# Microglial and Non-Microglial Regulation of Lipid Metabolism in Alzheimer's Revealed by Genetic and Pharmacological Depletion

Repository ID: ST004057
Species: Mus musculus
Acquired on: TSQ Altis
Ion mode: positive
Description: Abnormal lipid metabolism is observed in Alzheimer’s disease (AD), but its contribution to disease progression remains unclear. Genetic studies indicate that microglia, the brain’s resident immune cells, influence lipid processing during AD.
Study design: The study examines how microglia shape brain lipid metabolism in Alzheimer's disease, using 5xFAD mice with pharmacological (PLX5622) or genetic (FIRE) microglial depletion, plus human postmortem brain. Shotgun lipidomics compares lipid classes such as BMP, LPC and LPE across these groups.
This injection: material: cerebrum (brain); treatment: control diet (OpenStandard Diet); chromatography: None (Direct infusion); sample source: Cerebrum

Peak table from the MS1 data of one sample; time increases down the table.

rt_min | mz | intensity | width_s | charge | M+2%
5.74 | 661.2 | 2.0e5 | 5 | - | -
5.76 | 698.9 | 1.3e5 | 7 | - | -
5.78 | 978.4 | 2.2e5 | 10 | - | -
5.78 | 613.7 | 2.0e5 | 5 | - | -
5.80 | 907.0 | 1.7e5 | 9 | - | -
5.81 | 881.3 | 2.1e5 | 6 | - | -
5.81 | 917.8 | 2.1e5 | 7 | - | -
5.82 | 657.9 | 1.8e5 | 10 | - | -
5.82 | 600.8 | 1.5e5 | 10 | - | -
5.85 | 665.8 | 2.0e5 | 14 | - | -
5.85 | 635.9 | 1.9e5 | 12 | - | -
5.85 | 626.7 | 1.9e5 | 22 | - | -
5.86 | 656.0 | 1.9e5 | 4 | - | -
5.86 | 638.4 | 1.7e5 | 9 | - | -
5.89 | 920.4 | 2.1e5 | 14 | - | -
5.89 | 946.3 | 1.9e5 | 3 | - | -
5.89 | 642.1 | 1.6e5 | 15 | - | -
5.89 | 608.2 | 1.4e5 | 5 | - | -
5.91 | 876.0 | 2.1e5 | 10 | - | -
5.92 | 665.3 | 2.1e5 | 18 | - | -
5.92 | 883.0 | 2.0e5 | 9 | - | -
5.93 | 638.1 | 1.4e5 | 4 | - | -
5.96 | 690.5 | 2.1e5 | 21 | - | -
5.96 | 649.7 | 1.7e5 | 6 | - | -
5.99 | 877.0 | 1.8e5 | 4 | - | -
5.99 | 671.8 | 1.8e5 | 8 | - | -
5.99 | 705.0 | 1.7e5 | 19 | - | -
6.00 | 893.4 | 2.0e5 | 7 | - | -
6.00 | 714.2 | 1.5e5 | 7 | - | -
6.00 | 656.0 | 1.4e5 | 5 | - | -
6.04 | 668.2 | 2.1e5 | 33 | - | -
6.05 | 729.2 | 2.0e5 | 12 | - | -
6.07 | 869.2 | 2.1e5 | 13 | - | -
6.07 | 610.9 | 2.0e5 | 6 | - | -
6.07 | 922.3 | 1.8e5 | 13 | - | -
6.07 | 623.9 | 1.5e5 | 7 | - | -
6.08 | 650.3 | 1.8e5 | 22 | - | -
6.08 | 684.9 | 1.6e5 | 16 | - | -
6.09 | 907.0 | 2.1e5 | 9 | - | -
6.09 | 844.2 | 2.0e5 | 5 | - | -
6.09 | 690.1 | 1.8e5 | 10 | - | -
6.11 | 974.3 | 2.1e5 | 9 | - | -
6.11 | 626.2 | 1.1e5 | 6 | - | -
6.12 | 894.6 | 2.1e5 | 5 | - | -
6.12 | 923.0 | 1.8e5 | 9 | - | -
6.12 | 649.0 | 1.6e5 | 6 | - | -
6.13 | 976.9 | 2.2e5 | 9 | - | -
6.13 | 854.0 | 1.9e5 | 10 | - | -
6.13 | 656.8 | 1.7e5 | 6 | - | -
6.16 | 642.2 | 1.5e5 | 5 | - | -
6.17 | 641.1 | 2.0e5 | 35 | - | -
6.17 | 624.4 | 1.9e5 | 20 | - | -
6.17 | 620.1 | 1.4e5 | 8 | - | -
6.19 | 720.1 | 1.8e5 | 9 | - | -
6.19 | 639.9 | 1.8e5 | 30 | - | -
6.19 | 627.9 | 1.5e5 | 5 | - | -
6.20 | 980.0 | 2.1e5 | 13 | - | -
6.20 | 887.4 | 2.0e5 | 10 | - | -
6.21 | 960.4 | 2.1e5 | 18 | - | -
6.21 | 936.0 | 1.9e5 | 7 | - | -
6.21 | 882.3 | 1.9e5 | 7 | - | -
6.21 | 609.8 | 1.6e5 | 16 | - | -
6.21 | 640.1 | 1.3e5 | 7 | - | -
6.23 | 636.8 | 1.8e5 | 5 | - | -
6.24 | 965.4 | 2.1e5 | 12 | - | -
6.27 | 690.3 | 2.0e5 | 17 | - | -
6.29 | 636.5 | 1.7e5 | 18 | - | -
6.31 | 951.8 | 2.2e5 | 10 | - | -
6.31 | 652.1 | 2.0e5 | 13 | - | -
6.33 | 638.0 | 1.9e5 | 12 | - | -
6.35 | 684.8 | 1.7e5 | 13 | - | -
6.37 | 664.0 | 1.5e5 | 14 | - | -
6.39 | 959.8 | 1.9e5 | 6 | - | -
6.39 | 626.5 | 1.8e5 | 32 | - | -
6.40 | 979.2 | 2.2e5 | 7 | - | -
6.40 | 971.3 | 2.2e5 | 4 | - | -
6.40 | 954.3 | 2.0e5 | 10 | - | -
6.40 | 969.2 | 1.9e5 | 6 | - | -
6.40 | 894.8 | 1.9e5 | 6 | - | -
6.43 | 964.1 | 2.2e5 | 29 | - | -
6.43 | 690.0 | 2.1e5 | 5 | - | -
6.43 | 639.0 | 1.8e5 | 12 | - | -
6.43 | 666.2 | 1.8e5 | 20 | - | -
6.44 | 953.2 | 2.0e5 | 18 | - | -
6.44 | 623.7 | 1.8e5 | 13 | - | -
6.45 | 922.1 | 2.2e5 | 6 | - | -
6.45 | 655.9 | 1.5e5 | 10 | - | -
6.47 | 625.0 | 1.8e5 | 17 | - | -
6.48 | 686.8 | 2.1e5 | 4 | - | -
6.48 | 964.8 | 2.0e5 | 6 | - | -
6.49 | 951.7 | 2.1e5 | 4 | - | -
6.49 | 961.0 | 1.8e5 | 8 | - | -
6.51 | 933.2 | 2.2e5 | 7 | - | -
6.51 | 962.1 | 2.1e5 | 29 | - | -
6.52 | 950.3 | 2.2e5 | 7 | - | -
6.52 | 665.2 | 2.2e5 | 12 | - | -
6.52 | 712.6 | 2.1e5 | 7 | - | -
6.53 | 894.0 | 2.1e5 | 15 | - | -
6.53 | 981.3 | 2.0e5 | 8 | - | -
6.53 | 678.1 | 2.0e5 | 12 | - | -
